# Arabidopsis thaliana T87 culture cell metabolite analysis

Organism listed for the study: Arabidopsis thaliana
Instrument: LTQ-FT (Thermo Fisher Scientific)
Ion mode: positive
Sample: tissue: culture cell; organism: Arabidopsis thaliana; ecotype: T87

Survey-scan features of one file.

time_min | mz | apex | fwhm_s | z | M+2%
14.59 | 252.217 | 1.7e4 | 16 | - | -
14.61 | 224.185 | 8.1e3 | 8 | - | -
14.66 | 266.232 | 3.4e4 | 22 | - | -
14.66 | 493.205 | 1.6e4 | 7 | - | -
14.67 | 688.158 | 1.6e4 | 10 | - | -
14.70 | 324.207 | 3.8e3 | 7 | - | -
14.72 | 295.267 | 1.2e4 | 22 | - | -
14.72 | 391.284 | 9.1e3 | 24 | - | -
14.75 | 271.074 | 9.2e3 | 7 | - | -
14.75 | 294.267 | 5.4e3 | 8 | - | -
14.77 | 448.137 | 1.9e4 | 8 | - | -
14.77 | 252.217 | 1.7e4 | 9 | - | -
14.77 | 470.128 | 8.4e3 | 5 | - | -
14.77 | 224.071 | 6.2e3 | 11 | - | -
14.77 | 224.073 | 6.0e3 | 5 | - | -
14.78 | 267.236 | 8.9e3 | 17 | - | -
14.78 | 224.072 | 8.4e3 | 8 | - | -
14.80 | 224.185 | 9.0e3 | 8 | - | -
14.81 | 271.188 | 2.3e4 | 41 | - | -
14.83 | 396.190 | 1.6e4 | 7 | - | -
14.84 | 791.373 | 8.9e3 | 8 | - | -
14.86 | 436.343 | 5.8e3 | 25 | - | -
14.88 | 249.207 | 2.1e4 | 8 | - | -
14.92 | 207.159 | 7.4e3 | 10 | - | -
14.97 | 448.128 | 1.5e4 | 7 | - | -
15.07 | 295.262 | 3.4e3 | 9 | - | -
15.08 | 207.159 | 7.6e3 | 9 | - | -
15.19 | 391.285 | 9.7e3 | 54 | - | -
15.19 | 224.185 | 9.3e3 | 17 | - | -
15.21 | 267.097 | 7.8e3 | 4 | - | -
15.22 | 271.188 | 2.0e4 | 8 | - | -
15.24 | 252.218 | 1.4e4 | 10 | - | -
15.25 | 251.102 | 8.7e3 | 7 | - | -
15.27 | 226.071 | 1.9e4 | 8 | - | -
15.28 | 251.102 | 1.7e4 | 7 | - | -
15.30 | 271.187 | 1.3e4 | 5 | - | -
15.30 | 433.128 | 8.7e3 | 7 | - | -
15.32 | 210.076 | 2.4e4 | 8 | - | -
15.32 | 267.097 | 7.6e3 | 17 | - | -
15.33 | 267.236 | 7.4e3 | 28 | - | -
15.36 | 252.217 | 1.9e4 | 19 | - | -
15.36 | 295.267 | 1.1e4 | 12 | - | -
15.36 | 250.209 | 7.9e3 | 13 | - | -
15.39 | 207.159 | 9.8e3 | 13 | - | -
15.41 | 419.146 | 1.7e4 | 6 | - | -
15.41 | 267.098 | 8.4e3 | 10 | - | -
15.42 | 251.102 | 2.3e4 | 7 | - | -
15.42 | 226.071 | 2.0e4 | 10 | - | -
15.44 | 210.074 | 9.7e3 | 9 | - | -
15.44 | 223.463 | 6.0e3 | 6 | - | -
15.46 | 360.129 | 1.2e4 | 8 | - | -
15.46 | 207.159 | 9.5e3 | 12 | - | -
15.47 | 433.128 | 9.1e3 | 7 | - | -
15.50 | 417.127 | 1.5e4 | 7 | - | -
15.52 | 266.232 | 3.4e4 | 39 | - | -
15.52 | 250.209 | 5.6e3 | 6 | - | -
15.56 | 252.217 | 1.9e4 | 6 | - | -
15.63 | 460.182 | 2.2e4 | 8 | - | -
15.63 | 414.278 | 1.8e4 | 4 | - | -
15.64 | 508.203 | 2.2e4 | 9 | - | -
15.66 | 331.161 | 9.4e3 | 9 | - | -
15.67 | 207.111 | 2.3e4 | 9 | - | -
15.67 | 534.192 | 2.2e4 | 10 | - | -
15.67 | 414.278 | 2.0e4 | 6 | - | -
15.67 | 714.236 | 2.0e4 | 9 | - | -
15.67 | 709.364 | 1.5e4 | 10 | - | -
15.67 | 372.233 | 7.2e3 | 7 | - | -
15.69 | 372.238 | 3.8e4 | 10 | - | -
15.69 | 515.219 | 3.0e4 | 8 | 2 | -
15.73 | 976.365 | 1.6e4 | 7 | - | -
15.73 | 207.142 | 1.0e4 | 9 | - | -
15.75 | 556.364 | 2.5e4 | 13 | - | -
15.75 | 448.128 | 1.7e4 | 13 | - | -
15.79 | 267.235 | 7.6e3 | 20 | - | -
15.83 | 553.208 | 3.0e4 | 7 | 2 | -
15.84 | 1103.393 | 1.4e4 | 9 | 1 | -
15.86 | 252.216 | 1.9e4 | 5 | - | -
15.87 | 617.729 | 2.1e4 | 5 | - | -
15.87 | 1234.454 | 1.2e4 | 8 | - | -
15.87 | 295.266 | 1.1e4 | 13 | - | -
15.89 | 391.285 | 1.0e4 | 36 | - | -
15.89 | 294.267 | 5.4e3 | 8 | - | -
15.90 | 271.188 | 1.9e4 | 21 | - | -
15.98 | 433.128 | 1.7e4 | 18 | - | -
15.98 | 220.117 | 6.9e3 | 19 | - | -
16.01 | 207.159 | 7.1e3 | 26 | - | -
16.03 | 295.267 | 1.6e4 | 22 | - | -
16.04 | 250.209 | 8.5e3 | 12 | - | -
16.06 | 220.118 | 3.5e4 | 12 | - | -
16.09 | 461.211 | 1.5e4 | 6 | - | -
16.14 | 252.217 | 2.1e4 | 53 | - | -
16.15 | 384.115 | 1.3e4 | 10 | - | -
16.15 | 224.185 | 1.1e4 | 8 | - | -
16.18 | 388.863 | 1.1e4 | 6 | - | -
16.20 | 295.267 | 1.4e4 | 15 | - | -
16.20 | 436.343 | 5.2e3 | 12 | - | -
16.22 | 271.188 | 2.3e4 | 32 | - | -
16.22 | 223.468 | 8.2e3 | 17 | - | -
16.23 | 891.408 | 7.6e3 | 9 | - | -
16.25 | 250.209 | 1.1e4 | 18 | - | -
16.26 | 224.185 | 8.4e3 | 8 | - | -
16.43 | 250.210 | 7.6e3 | 8 | - | -
16.47 | 224.186 | 6.9e3 | 11 | - | -
16.50 | 295.267 | 1.4e4 | 36 | - | -
16.50 | 1013.947 | 9.8e3 | 8 | - | -
16.50 | 224.185 | 6.9e3 | 17 | - | -
16.56 | 224.185 | 1.0e4 | 12 | - | -
16.58 | 730.168 | 2.2e4 | 12 | - | -
16.58 | 267.236 | 7.8e3 | 11 | - | -
16.59 | 249.206 | 3.2e4 | 6 | - | -
16.65 | 295.268 | 6.8e3 | 9 | - | -
16.69 | 207.159 | 8.5e3 | 11 | - | -
16.70 | 391.285 | 9.6e3 | 29 | - | -
16.72 | 643.318 | 1.4e4 | 6 | - | -
16.73 | 629.661 | 3.2e4 | 7 | 3 | -
16.73 | 294.267 | 6.2e3 | 19 | - | -
16.75 | 319.128 | 5.7e3 | 4 | - | -
16.78 | 266.231 | 1.7e4 | 5 | - | -
16.81 | 250.209 | 7.2e3 | 7 | - | -
16.83 | 319.129 | 1.4e4 | 8 | - | -
16.87 | 267.236 | 4.8e3 | 8 | - | -
16.90 | 717.047 | 1.1e4 | 7 | 3 | -
16.92 | 437.156 | 1.4e4 | 8 | - | -
16.92 | 284.206 | 1.2e4 | 7 | - | -
16.94 | 403.198 | 1.1e4 | 8 | - | -
16.94 | 693.289 | 7.5e3 | 7 | - | -
16.94 | 331.151 | 7.5e3 | 7 | - | -
17.00 | 1079.000 | 9.3e3 | 6 | - | -
17.01 | 224.185 | 1.1e4 | 28 | - | -
17.01 | 261.131 | 5.4e3 | 7 | - | -
17.03 | 391.285 | 9.0e3 | 13 | - | -
17.03 | 332.134 | 7.7e3 | 5 | - | -
17.03 | 223.472 | 6.7e3 | 18 | - | -
17.06 | 252.217 | 1.4e4 | 10 | - | -
17.09 | 284.207 | 1.3e4 | 14 | - | -
17.09 | 334.115 | 8.3e3 | 5 | - | -
17.12 | 267.235 | 6.0e3 | 22 | - | -
17.15 | 295.267 | 1.2e4 | 8 | - | -
17.15 | 223.469 | 5.7e3 | 7 | - | -
17.22 | 223.473 | 6.9e3 | 8 | - | -
17.28 | 334.113 | 8.0e3 | 20 | - | -
17.30 | 372.140 | 8.3e3 | 8 | - | -
17.30 | 355.113 | 6.7e3 | 5 | - | -
17.33 | 207.159 | 1.1e4 | 8 | - | -
17.36 | 271.188 | 2.5e4 | 89 | - | -
17.36 | 294.278 | 3.1e3 | 6 | - | -
17.37 | 224.185 | 1.1e4 | 26 | - | -
17.37 | 250.209 | 6.5e3 | 13 | - | -
17.39 | 446.133 | 1.4e4 | 17 | - | -
17.39 | 223.474 | 6.1e3 | 11 | - | -
17.41 | 294.266 | 8.5e3 | 17 | - | -
17.42 | 429.107 | 6.8e3 | 7 | - | -
17.45 | 295.267 | 1.2e4 | 18 | - | -
17.45 | 250.209 | 6.7e3 | 8 | - | -
17.47 | 434.130 | 7.1e3 | 15 | - | -
17.48 | 474.283 | 5.8e3 | 6 | - | -
17.53 | 1277.229 | 1.3e4 | 7 | - | -
17.53 | 419.117 | 1.2e4 | 8 | - | -
17.58 | 223.472 | 6.9e3 | 20 | - | -
17.61 | 786.140 | 1.7e4 | 11 | 1 | -
17.61 | 808.148 | 1.6e4 | 11 | - | -
17.62 | 414.161 | 2.3e4 | 17 | - | -
17.62 | 906.460 | 1.7e4 | 8 | 3 | -
17.62 | 393.586 | 1.3e4 | 9 | - | -
17.62 | 397.134 | 5.6e3 | 11 | - | -
17.64 | 786.183 | 6.0e3 | 8 | - | -
17.66 | 393.087 | 5.7e3 | 7 | - | -
17.67 | 393.082 | 1.2e4 | 9 | - | -
17.72 | 271.188 | 2.0e4 | 9 | - | -
17.73 | 250.209 | 6.8e3 | 15 | - | -
17.78 | 391.285 | 8.4e3 | 24 | - | -
17.80 | 249.206 | 3.6e4 | 7 | - | -
17.80 | 295.267 | 1.3e4 | 23 | - | -
17.81 | 252.217 | 2.6e4 | 80 | - | -
17.83 | 252.215 | 1.3e4 | 9 | - | -
17.84 | 224.185 | 9.1e3 | 22 | - | -
17.94 | 498.180 | 8.0e3 | 8 | - | -
17.94 | 223.477 | 6.2e3 | 22 | - | -
18.05 | 295.267 | 1.7e4 | 9 | - | -
18.06 | 372.111 | 1.7e4 | 8 | - | -
18.06 | 224.186 | 9.4e3 | 12 | - | -
18.06 | 413.135 | 9.3e3 | 7 | - | -
18.08 | 703.834 | 1.9e4 | 7 | - | -
18.08 | 347.660 | 7.9e3 | 7 | - | -
18.11 | 706.312 | 1.7e4 | 7 | - | -
18.11 | 391.285 | 9.1e3 | 27 | - | -
18.11 | 223.480 | 7.6e3 | 9 | - | -
18.12 | 647.289 | 1.4e4 | 8 | - | -
18.15 | 372.111 | 1.2e4 | 6 | - | -
18.17 | 267.236 | 7.0e3 | 30 | - | -
18.20 | 207.159 | 6.7e3 | 8 | - | -
18.26 | 249.207 | 1.8e4 | 7 | - | -
18.26 | 300.202 | 1.3e4 | 7 | - | -
18.28 | 328.233 | 1.5e4 | 12 | - | -
18.31 | 732.272 | 2.6e4 | 11 | - | -
18.31 | 223.482 | 9.0e3 | 7 | - | -
18.31 | 224.186 | 7.6e3 | 22 | - | -
18.34 | 271.188 | 2.1e4 | 21 | - | -
18.36 | 249.206 | 3.9e4 | 37 | - | -
18.36 | 737.227 | 1.6e4 | 7 | - | -
18.37 | 295.267 | 1.3e4 | 15 | - | -
18.45 | 250.209 | 7.6e3 | 33 | - | -
18.46 | 712.163 | 1.6e4 | 4 | - | -
18.48 | 715.303 | 1.8e4 | 7 | 3 | -
18.48 | 593.971 | 1.4e4 | 8 | - | -
18.50 | 1207.894 | 2.2e4 | 7 | 3 | -
18.50 | 391.285 | 8.1e3 | 26 | - | -
18.51 | 294.266 | 7.5e3 | 11 | - | -
18.53 | 252.217 | 2.6e4 | 37 | - | -
18.56 | 261.144 | 8.3e3 | 7 | - | -
18.62 | 271.188 | 1.6e4 | 8 | - | -
18.64 | 271.188 | 2.1e4 | 21 | - | -
18.65 | 953.419 | 1.0e4 | 7 | - | -
18.65 | 252.218 | 9.1e3 | 8 | - | -
18.71 | 227.054 | 1.4e4 | 6 | - | -
18.73 | 1141.496 | 1.3e4 | 6 | - | -
18.73 | 244.081 | 1.1e4 | 6 | - | -
18.73 | 204.086 | 9.6e3 | 12 | - | -
18.73 | 223.482 | 7.3e3 | 7 | - | -
18.76 | 1141.749 | 1.5e4 | 6 | - | -
18.78 | 294.267 | 7.0e3 | 11 | - | -
18.79 | 227.055 | 1.8e4 | 7 | - | -
18.81 | 356.098 | 3.3e4 | 17 | 1 | -
18.81 | 271.188 | 2.4e4 | 15 | - | -
18.84 | 244.081 | 1.5e4 | 22 | - | -
18.85 | 224.185 | 1.2e4 | 20 | - | -
18.85 | 391.284 | 9.5e3 | 13 | - | -
18.85 | 295.268 | 8.2e3 | 6 | - | -
18.87 | 205.096 | 1.8e4 | 8 | - | -
18.88 | 560.188 | 2.1e4 | 6 | - | -
18.90 | 464.288 | 1.6e4 | 5 | - | -
18.91 | 205.098 | 1.7e4 | 7 | - | -
18.91 | 295.267 | 1.7e4 | 38 | - | -
18.93 | 431.145 | 3.0e4 | 7 | - | -
18.94 | 774.779 | 3.2e4 | 11 | - | -
18.96 | 774.578 | 2.8e4 | 9 | - | -
18.96 | 252.217 | 2.1e4 | 13 | - | -
18.96 | 346.148 | 1.8e4 | 6 | - | -
18.98 | 547.229 | 3.3e4 | 7 | - | -
18.98 | 227.055 | 1.9e4 | 11 | - | -
18.99 | 591.169 | 2.3e4 | 8 | - | -
19.01 | 774.980 | 1.8e4 | 7 | - | -
19.01 | 244.081 | 1.6e4 | 8 | - | -
19.01 | 223.483 | 1.3e4 | 17 | - | -
19.01 | 250.209 | 8.4e3 | 8 | - | -
19.02 | 360.165 | 4.0e4 | 6 | - | -
19.02 | 365.121 | 3.0e4 | 10 | - | -
19.02 | 707.253 | 2.3e4 | 6 | - | -
19.02 | 252.217 | 1.8e4 | 6 | - | -
19.02 | 227.055 | 1.5e4 | 4 | - | -
19.02 | 351.105 | 9.6e3 | 6 | - | -
19.04 | 953.431 | 1.2e4 | 6 | - | -
19.05 | 688.282 | 1.4e4 | 5 | - | -
19.07 | 660.251 | 1.6e4 | 6 | - | -
19.07 | 207.159 | 8.9e3 | 9 | - | -
19.08 | 271.188 | 1.9e4 | 10 | - | -
19.08 | 665.206 | 1.4e4 | 8 | - | -
19.11 | 271.188 | 2.2e4 | 18 | - | -
19.13 | 556.240 | 9.6e3 | 11 | - | -
19.14 | 223.482 | 7.2e3 | 7 | - | -
19.16 | 521.203 | 1.2e4 | 6 | - | -
19.18 | 319.121 | 7.6e3 | 5 | - | -
19.19 | 643.987 | 1.9e4 | 11 | - | -
19.19 | 555.362 | 1.3e4 | 8 | - | -
19.19 | 391.284 | 9.0e3 | 13 | - | -
19.21 | 457.113 | 2.0e4 | 8 | - | -
19.21 | 318.115 | 1.7e4 | 12 | - | -
19.22 | 735.697 | 3.2e4 | 6 | - | -
19.22 | 618.187 | 5.4e3 | 11 | - | -
19.24 | 344.228 | 1.6e4 | 6 | - | -
19.27 | 643.737 | 2.5e4 | 9 | - | -
19.27 | 643.862 | 2.2e4 | 10 | - | -
19.27 | 372.259 | 1.7e4 | 9 | - | -
19.33 | 207.159 | 1.0e4 | 18 | - | -
19.41 | 266.232 | 3.0e4 | 15 | - | -
19.41 | 300.090 | 1.8e4 | 6 | - | -
19.41 | 271.188 | 1.5e4 | 24 | - | -
19.42 | 385.743 | 1.6e4 | 6 | - | -
19.42 | 770.479 | 1.5e4 | 5 | - | -
19.42 | 386.091 | 1.3e4 | 10 | - | -
19.42 | 300.088 | 9.5e3 | 5 | - | -
19.47 | 351.147 | 1.2e4 | 7 | - | -
19.50 | 249.206 | 4.0e4 | 20 | - | -
19.50 | 640.656 | 1.7e4 | 6 | - | -
19.52 | 723.227 | 1.1e4 | 5 | - | -
19.53 | 351.149 | 2.3e4 | 8 | 2 | -
19.53 | 730.330 | 1.3e4 | 7 | - | -
19.53 | 402.192 | 1.1e4 | 7 | - | -
19.53 | 351.152 | 1.0e4 | 6 | - | -
19.53 | 353.627 | 8.4e3 | 6 | - | -
19.53 | 351.144 | 5.2e3 | 8 | - | -
19.55 | 295.267 | 1.9e4 | 36 | - | -
19.55 | 769.225 | 1.2e4 | 6 | - | -
19.56 | 523.218 | 8.9e3 | 6 | - | -
19.56 | 685.251 | 6.5e3 | 7 | - | -
19.56 | 223.479 | 5.3e3 | 5 | - | -
19.58 | 366.177 | 1.7e4 | 6 | - | -
19.62 | 827.426 | 1.3e4 | 14 | - | -
19.62 | 409.075 | 1.1e4 | 8 | - | -
19.64 | 404.119 | 3.4e4 | 13 | - | -
19.69 | 207.159 | 9.2e3 | 5 | - | -
19.70 | 556.240 | 3.3e4 | 21 | - | -
19.72 | 521.202 | 3.6e4 | 18 | 1 | -
19.72 | 387.092 | 2.3e4 | 10 | - | -
19.72 | 360.165 | 2.1e4 | 7 | - | -
19.72 | 440.149 | 1.8e4 | 7 | - | -
19.72 | 252.216 | 1.7e4 | 6 | - | -
19.72 | 561.195 | 1.1e4 | 9 | - | -
19.72 | 365.120 | 7.8e3 | 6 | - | -
19.73 | 266.232 | 3.1e4 | 16 | - | -
19.73 | 681.215 | 1.1e4 | 6 | - | -
19.75 | 309.058 | 9.0e3 | 6 | - | -
19.76 | 637.261 | 2.3e4 | 7 | - | -
19.76 | 224.185 | 7.3e3 | 30 | - | -
19.78 | 295.125 | 2.8e4 | 8 | - | -
19.78 | 833.335 | 1.8e4 | 9 | - | -
19.78 | 557.242 | 1.0e4 | 21 | - | -
19.89 | 207.159 | 7.5e3 | 11 | - | -
19.89 | 250.209 | 5.8e3 | 7 | - | -
19.90 | 645.217 | 1.2e4 | 5 | - | -
19.92 | 640.261 | 2.9e4 | 7 | - | -
19.92 | 816.317 | 2.5e4 | 7 | 1 | -
19.93 | 252.217 | 3.1e4 | 44 | - | -
19.93 | 903.277 | 1.3e4 | 7 | - | -
19.95 | 652.813 | 3.9e4 | 7 | 2 | -
20.00 | 224.185 | 6.5e3 | 15 | - | -
20.04 | 611.161 | 1.6e4 | 7 | - | -
20.06 | 757.219 | 2.7e4 | 7 | - | -
20.09 | 416.286 | 2.2e4 | 7 | - | -
20.09 | 433.132 | 2.0e4 | 9 | - | -
20.10 | 411.150 | 1.3e4 | 17 | - | -
20.10 | 436.343 | 7.0e3 | 18 | - | -
20.12 | 271.188 | 1.3e4 | 21 | - | -
20.13 | 388.254 | 1.2e4 | 5 | - | -
20.13 | 428.169 | 8.1e3 | 17 | - | -
20.15 | 439.158 | 1.1e4 | 5 | - | -
20.15 | 434.202 | 6.3e3 | 5 | - | -
20.17 | 470.298 | 1.2e4 | 14 | - | -
20.20 | 1249.291 | 3.7e4 | 8 | - | -
20.20 | 1093.629 | 2.3e4 | 7 | - | -
20.20 | 1093.506 | 2.3e4 | 9 | - | -
20.20 | 1221.016 | 2.2e4 | 5 | - | -
20.20 | 223.483 | 1.1e4 | 20 | - | -
20.21 | 1249.720 | 3.3e4 | 7 | - | -
20.21 | 1277.744 | 3.2e4 | 7 | - | -
20.21 | 776.012 | 2.3e4 | 7 | - | -
20.21 | 1067.265 | 2.2e4 | 9 | - | -
20.21 | 1068.635 | 1.5e4 | 7 | - | -
20.21 | 1250.005 | 1.5e4 | 7 | - | -
20.21 | 775.739 | 1.5e4 | 7 | - | -
20.21 | 609.445 | 6.1e3 | 9 | - | -
20.23 | 1249.576 | 3.7e4 | 6 | - | -
20.23 | 1278.170 | 3.6e4 | 7 | - | -
20.23 | 249.206 | 3.4e4 | 11 | - | -
20.23 | 1249.863 | 3.0e4 | 6 | - | -
20.23 | 1224.011 | 2.8e4 | 8 | - | -
20.23 | 1068.763 | 2.4e4 | 6 | - | -
20.23 | 417.103 | 2.1e4 | 7 | - | -
20.23 | 439.085 | 2.0e4 | 11 | - | -
20.23 | 1278.314 | 2.0e4 | 6 | - | -
20.23 | 798.251 | 8.7e3 | 5 | - | -
20.23 | 434.122 | 8.4e3 | 9 | - | -
20.23 | 1421.582 | 8.3e3 | 7 | - | -
20.23 | 406.240 | 5.5e3 | 6 | - | -
20.24 | 775.920 | 2.8e4 | 6 | - | -
20.24 | 1220.731 | 2.5e4 | 4 | - | -
20.24 | 1278.460 | 2.2e4 | 9 | - | -
20.24 | 1218.018 | 1.6e4 | 10 | 2 | -
20.24 | 533.069 | 1.4e4 | 6 | - | -
20.24 | 609.422 | 1.0e4 | 5 | - | -
20.26 | 1278.027 | 3.8e4 | 6 | - | -
20.26 | 853.211 | 3.6e4 | 7 | - | -
20.26 | 1277.887 | 3.3e4 | 7 | - | -
20.26 | 947.677 | 3.3e4 | 10 | 3 | -
20.26 | 609.436 | 2.9e4 | 8 | - | -
20.26 | 533.257 | 2.9e4 | 7 | - | -
20.26 | 609.365 | 2.8e4 | 9 | - | -
20.26 | 1224.440 | 2.7e4 | 6 | - | -
20.26 | 1223.863 | 2.7e4 | 6 | - | -
20.26 | 1278.602 | 2.5e4 | 6 | - | -
20.26 | 609.221 | 2.4e4 | 9 | - | -
20.26 | 533.194 | 2.3e4 | 7 | - | -
20.26 | 1071.383 | 2.3e4 | 5 | - | -
20.26 | 1224.152 | 1.9e4 | 12 | - | -
20.26 | 533.319 | 1.9e4 | 6 | - | -
20.26 | 609.508 | 1.9e4 | 8 | - | -
20.26 | 1065.889 | 1.9e4 | 9 | - | -
20.26 | 1221.302 | 1.9e4 | 7 | - | -
20.26 | 1093.254 | 1.8e4 | 9 | - | -
20.26 | 609.580 | 1.8e4 | 6 | - | -
20.26 | 1224.294 | 1.7e4 | 7 | - | -
20.26 | 609.355 | 8.7e3 | 8 | - | -
20.26 | 947.864 | 7.9e3 | 7 | - | -
20.26 | 609.159 | 7.7e3 | 5 | - | -
20.26 | 406.244 | 7.4e3 | 6 | - | -
20.26 | 948.086 | 7.3e3 | 14 | - | -
20.27 | 1223.721 | 3.5e4 | 6 | - | -
20.27 | 609.293 | 3.0e4 | 9 | - | -
20.27 | 1220.873 | 2.8e4 | 9 | - | -
20.27 | 1071.006 | 2.3e4 | 6 | - | -
